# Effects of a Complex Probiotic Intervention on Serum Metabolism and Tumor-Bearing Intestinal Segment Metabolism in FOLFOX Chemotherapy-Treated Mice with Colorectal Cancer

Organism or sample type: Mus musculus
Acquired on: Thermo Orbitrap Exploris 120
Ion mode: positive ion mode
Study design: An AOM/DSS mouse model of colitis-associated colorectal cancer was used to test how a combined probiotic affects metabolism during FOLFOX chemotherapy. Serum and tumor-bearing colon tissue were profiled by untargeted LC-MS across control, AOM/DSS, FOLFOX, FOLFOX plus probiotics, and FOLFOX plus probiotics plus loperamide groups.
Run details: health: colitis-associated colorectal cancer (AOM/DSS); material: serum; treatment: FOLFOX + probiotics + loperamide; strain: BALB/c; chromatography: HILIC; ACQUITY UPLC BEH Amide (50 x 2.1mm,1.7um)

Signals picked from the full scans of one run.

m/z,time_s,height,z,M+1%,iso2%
279.048,171,1.4e5,-,-,-
266.172,171,1.3e5,-,-,-
215.139,171,1.1e5,-,-,-
188.082,171,1.1e5,-,-,-
128.082,171,1.1e5,-,-,-
197.140,171,1.0e5,-,-,-
198.124,171,9.9e4,-,-,-
197.053,171,9.6e4,-,-,-
126.066,171,8.7e4,-,-,-
179.118,171,6.8e4,-,-,-
148.097,171,2.8e6,-,-,-
239.100,171,1.7e6,-,-,-
256.094,171,9.3e5,1,12,-
116.071,171,7.6e5,-,-,-
255.074,171,6.6e5,-,-,-
84.081,171,4.8e5,-,-,-
228.069,171,3.4e5,-,-,-
249.085,171,2.9e5,-,-,-
115.087,171,2.4e5,-,-,-
144.065,171,2.0e5,-,-,-
116.082,171,1.7e5,-,-,-
129.102,171,1.6e5,-,-,-
112.062,171,1.4e5,-,-,-
163.050,171,1.2e5,-,-,-
85.076,171,1.2e5,-,-,-
136.062,171,1.1e5,-,-,-
309.166,171,1.1e5,-,-,-
221.092,172,7.7e5,1,14,-
246.133,172,7.1e5,-,-,-
156.077,172,6.9e5,-,-,-
122.081,172,4.8e5,-,-,-
184.073,172,4.3e5,-,-,-
525.102,172,4.2e5,-,-,-
297.121,172,4.1e5,-,-,-
217.118,172,3.6e5,-,-,-
496.340,172,3.5e5,-,-,-
650.117,172,2.4e5,-,-,-
168.077,172,2.1e5,-,-,-
265.058,172,1.2e5,-,-,-
166.052,172,1.1e5,-,-,-
787.603,172,9.7e4,-,-,-
121.051,172,7.9e4,-,-,-
773.077,173,2.8e6,1,20,29
876.109,173,2.6e6,1,29,37
523.048,173,2.3e6,1,16,15
108.011,173,1.9e6,-,-,-
398.033,173,1.9e6,-,-,-
163.978,173,1.5e6,-,-,-
89.035,173,1.3e6,-,-,-
1018.151,173,1.3e6,-,-,-
127.021,173,1.1e6,-,-,-
1143.166,173,9.5e5,-,-,-
648.062,173,7.7e5,1,41,19
697.101,173,7.6e5,1,64,-
539.019,173,7.4e5,-,-,-
688.587,173,7.2e5,-,-,-
768.121,173,6.9e5,1,76,-
585.555,173,5.9e5,1,51,-
718.556,173,5.4e5,1,74,-
114.066,173,5.3e5,-,-,-
204.995,173,5.3e5,-,-,-
1020.153,173,5.3e5,-,-,-
127.019,173,4.9e5,-,-,-
1023.104,173,4.1e5,1,61,42
656.047,173,4.1e5,-,-,-
710.569,173,3.9e5,1,59,-
781.062,173,3.7e5,1,78,-
770.069,173,3.6e5,-,-,-
143.048,173,3.4e5,-,-,-
832.577,173,3.4e5,1,68,-
898.088,173,3.2e5,1,53,-
657.046,173,2.8e5,-,-,-
273.018,173,2.5e5,-,-,-
242.078,173,2.5e5,-,-,-
843.569,173,2.4e5,1,84,-
835.583,173,2.4e5,1,58,-
400.029,173,2.3e5,-,-,-
634.593,173,2.2e5,-,-,-
541.017,173,2.1e5,-,-,-
520.339,173,2.1e5,-,-,-
167.048,173,2.0e5,-,-,-
223.006,173,2.0e5,-,-,-
957.590,173,1.9e5,1,96,-
183.113,173,1.8e5,-,-,-
1039.078,173,1.8e5,-,-,-
246.022,173,1.7e5,-,-,-
825.590,173,1.7e5,-,-,-
648.563,173,1.7e5,-,-,-
782.564,173,1.7e5,-,-,-
147.076,173,1.6e5,-,-,-
960.596,173,1.6e5,-,-,-
888.095,173,1.5e5,-,-,-
1020.093,173,1.5e5,2,65,-
594.040,173,1.5e5,-,-,-
968.583,173,1.5e5,1,85,-
781.562,173,1.5e5,-,-,-
777.069,173,1.4e5,-,-,-
257.116,173,1.4e5,-,-,-
703.573,173,1.3e5,-,-,-
1148.112,173,1.3e5,-,-,-
189.018,173,1.2e5,-,-,-
234.087,173,1.2e5,-,-,-
114.055,173,1.1e5,-,-,-
90.055,173,1.0e5,-,-,-
895.582,173,9.9e4,-,-,-
1032.091,173,9.9e4,-,-,-
255.134,173,4.8e5,-,-,-
237.123,173,4.5e5,-,-,-
593.540,173,4.3e5,1,56,-
144.982,173,3.5e5,-,-,-
699.576,173,3.2e5,1,68,-
274.274,173,3.0e5,-,-,-
218.092,173,2.7e5,-,-,-
112.050,173,2.1e5,-,-,-
150.000,173,2.0e5,-,-,-
110.071,173,2.0e5,-,-,-
586.056,173,2.0e5,-,-,-
656.549,173,1.4e5,-,-,-
770.565,173,1.4e5,-,-,-
237.087,173,1.3e5,-,-,-
907.073,173,1.3e5,-,-,-
92.016,173,1.3e5,-,-,-
219.076,173,1.2e5,-,-,-
88.022,173,9.4e4,-,-,-
225.207,173,8.8e4,-,-,-
157.097,174,1.7e6,-,-,-
171.076,174,1.2e6,-,-,-
143.118,174,6.3e5,-,-,-
168.044,174,5.8e5,-,-,-
707.562,174,4.6e5,2,48,-
168.065,174,3.9e5,-,-,-
708.561,174,3.1e5,-,-,-
895.083,174,2.9e5,1,83,-
274.165,174,2.7e5,-,-,-
227.103,174,2.5e5,-,-,-
241.079,174,2.5e5,-,-,-
762.083,174,2.5e5,1,65,-
145.097,174,2.3e5,-,-,-
266.075,174,2.2e5,-,-,-
236.103,174,1.7e5,-,-,-
130.050,174,1.7e5,-,-,-
331.136,174,1.6e5,-,-,-
84.044,174,1.6e5,-,-,-
190.082,174,1.5e5,-,-,-
833.074,174,1.4e5,-,-,-
354.145,174,1.3e5,-,-,-
170.092,174,1.2e5,-,-,-
950.603,174,1.2e5,-,-,-
279.134,174,1.2e5,-,-,-
709.061,174,1.1e5,-,-,-
228.134,174,1.1e5,-,-,-
147.113,175,3.1e6,-,-,-
388.034,175,3.0e6,2,25,-
160.097,175,1.2e6,-,-,-
582.547,175,1.1e6,1,43,12
298.138,175,8.0e5,-,-,-
645.054,175,7.9e5,1,45,-
457.532,175,7.8e5,1,34,-
276.155,175,7.3e5,-,-,-
152.071,175,6.5e5,-,-,-
520.039,175,6.4e5,1,51,-
180.087,175,6.1e5,-,-,-
346.176,175,5.1e5,-,-,-
198.097,175,4.4e5,-,-,-
162.076,175,4.4e5,-,-,-
789.046,175,4.3e5,1,30,37
583.048,175,3.6e5,-,-,-
637.070,175,3.6e5,2,40,-
771.068,175,3.5e5,-,-,-
914.060,175,3.4e5,-,-,-
244.108,175,3.0e5,-,-,-
250.080,175,2.8e5,-,-,-
575.557,175,2.6e5,-,-,-
645.555,175,2.5e5,1,43,-
352.129,175,2.2e5,-,-,-
99.092,175,2.2e5,-,-,-
249.098,175,1.9e5,-,-,-
266.054,175,1.9e5,-,-,-
520.540,175,1.7e5,-,-,-
174.112,175,1.3e5,-,-,-
182.080,175,9.8e4,-,-,-
395.526,175,2.6e6,-,-,-
88.076,175,2.5e6,-,-,-
469.047,175,1.8e6,-,-,-
344.032,175,1.7e6,-,-,-
270.010,175,1.6e6,-,-,-
398.020,175,1.1e6,-,-,-
383.116,175,9.2e5,1,14,-
332.517,175,8.6e5,-,-,-
524.096,175,8.1e5,-,-,-
397.021,175,7.5e5,-,-,-
328.055,175,7.2e5,-,-,-
396.524,175,7.2e5,-,-,-
70.065,175,7.1e5,-,-,-
453.069,175,5.2e5,-,-,-
664.029,175,5.0e5,1,39,-
288.983,175,4.3e5,-,-,-
276.101,175,3.1e5,-,-,-
160.037,175,2.6e5,-,-,-
330.010,175,2.0e5,-,-,-
